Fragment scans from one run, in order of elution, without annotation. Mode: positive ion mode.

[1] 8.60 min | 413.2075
* (147.1068 | 37)
* (223.1238 | 25)
* (301.1365 | 41)
* (329.3059 | 38)
* (337.1632 | 37)
* (369.1914 | 46)
* (381.1833 | 86)
* (383.1899 | 37)
* (395.3748 | 26)
* (410.4067 | 32)
* (413.2029 | 999)

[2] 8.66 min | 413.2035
* (108.0827 | 51)
* (337.1520 | 60)
* (350.3031 | 30)
* (381.1857 | 178)
* (383.2339 | 29)
* (410.4221 | 35)
* (411.3439 | 58)
* (413.2036 | 999)

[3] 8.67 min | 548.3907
* (105.0662 | 343)
* (133.1009 | 637)
* (157.0999 | 568)
* (171.1123 | 679)
* (173.1334 | 309)
* (199.1674 | 503)
* (207.1102 | 324)
* (221.1351 | 343)
* (261.1656 | 343)
* (262.2502 | 999)
* (275.1684 | 393)
* (280.2552 | 526)
* (298.3407 | 355)
* (545.3875 | 595)

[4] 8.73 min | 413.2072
* (291.1257 | 52)
* (317.1401 | 78)
* (337.1588 | 73)
* (369.1939 | 78)
* (381.1778 | 134)
* (382.1768 | 67)
* (383.1873 | 59)
* (410.3069 | 103)
* (413.2076 | 999)

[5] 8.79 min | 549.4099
* (133.1033 | 75)
* (171.1290 | 71)
* (211.1504 | 73)
* (252.2661 | 94)
* (264.2688 | 999)
* (265.2792 | 88)
* (278.2814 | 60)
* (282.2797 | 161)
* (296.3172 | 75)
* (298.3499 | 128)
* (310.3009 | 67)
* (546.4239 | 81)
* (547.3569 | 73)
* (547.4340 | 87)

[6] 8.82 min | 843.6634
* (283.2675 | 38)
* (284.2776 | 42)
* (285.2637 | 15)
* (298.2877 | 11)
* (383.3024 | 15)
* (427.3007 | 12)
* (642.4265 | 14)
* (668.4343 | 16)
* (827.6267 | 12)
* (839.6614 | 88)
* (840.6694 | 81)
* (841.6687 | 101)
* (841.9340 | 45)
* (843.6619 | 999)

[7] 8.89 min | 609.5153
* (163.0789 | 24)
* (167.0652 | 21)
* (249.1834 | 25)
* (263.2739 | 28)
* (282.2736 | 25)
* (299.0529 | 19)
* (355.0805 | 25)
* (368.3207 | 22)
* (441.3472 | 26)
* (467.3518 | 20)
* (520.4808 | 24)
* (606.5038 | 22)
* (607.5244 | 229)
* (609.5148 | 999)

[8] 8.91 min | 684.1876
* (149.0426 | 118)
* (167.0520 | 268)
* (221.0815 | 121)
* (225.0395 | 384)
* (239.0914 | 250)
* (285.0051 | 350)
* (299.0563 | 312)
* (341.0115 | 359)
* (355.0634 | 351)
* (356.0637 | 121)
* (359.0219 | 999)
* (360.0213 | 278)
* (361.0199 | 183)
* (429.0797 | 123)

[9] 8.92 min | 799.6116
* (130.1595 | 24)
* (250.2487 | 37)
* (262.2486 | 201)
* (263.2566 | 30)
* (280.2630 | 43)
* (283.2582 | 47)
* (284.2689 | 23)
* (447.2915 | 21)
* (467.3037 | 20)
* (496.3221 | 21)
* (795.6202 | 76)
* (796.6141 | 86)
* (797.6157 | 61)
* (799.6077 | 999)

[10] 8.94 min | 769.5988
* (93.0722 | 7)
* (101.0705 | 50)
* (193.0621 | 8)
* (194.9960 | 8)
* (196.9749 | 8)
* (228.9989 | 9)
* (233.0023 | 7)
* (283.2585 | 60)
* (284.2640 | 25)
* (341.2783 | 9)
* (765.5383 | 20)
* (766.5597 | 34)
* (767.6099 | 69)
* (769.6006 | 999)

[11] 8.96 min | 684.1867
* (167.0515 | 218)
* (221.0803 | 125)
* (225.0381 | 360)
* (239.0903 | 286)
* (285.0041 | 263)
* (299.0552 | 292)
* (341.0101 | 394)
* (342.0100 | 128)
* (355.0620 | 322)
* (356.0630 | 112)
* (359.0200 | 999)
* (360.0211 | 285)
* (361.0172 | 158)
* (429.0763 | 149)

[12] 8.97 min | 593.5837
* (309.3192 | 151)
* (310.3049 | 999)
* (311.3066 | 215)
* (327.3288 | 158)

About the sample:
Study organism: Actinomyces
Mass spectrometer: micrOTOF-Q II
Study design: Marine actinomycete strains were grown alone and in co-culture, with lomovitacin-C and lymphostin standards and media controls, to study antibiotic production by microbial interactions. Runs were acquired on a micrOTOF-Q II.
Treatment: co-culture of two strains
Dataset: Marine Actinos including LomC and Lym standards
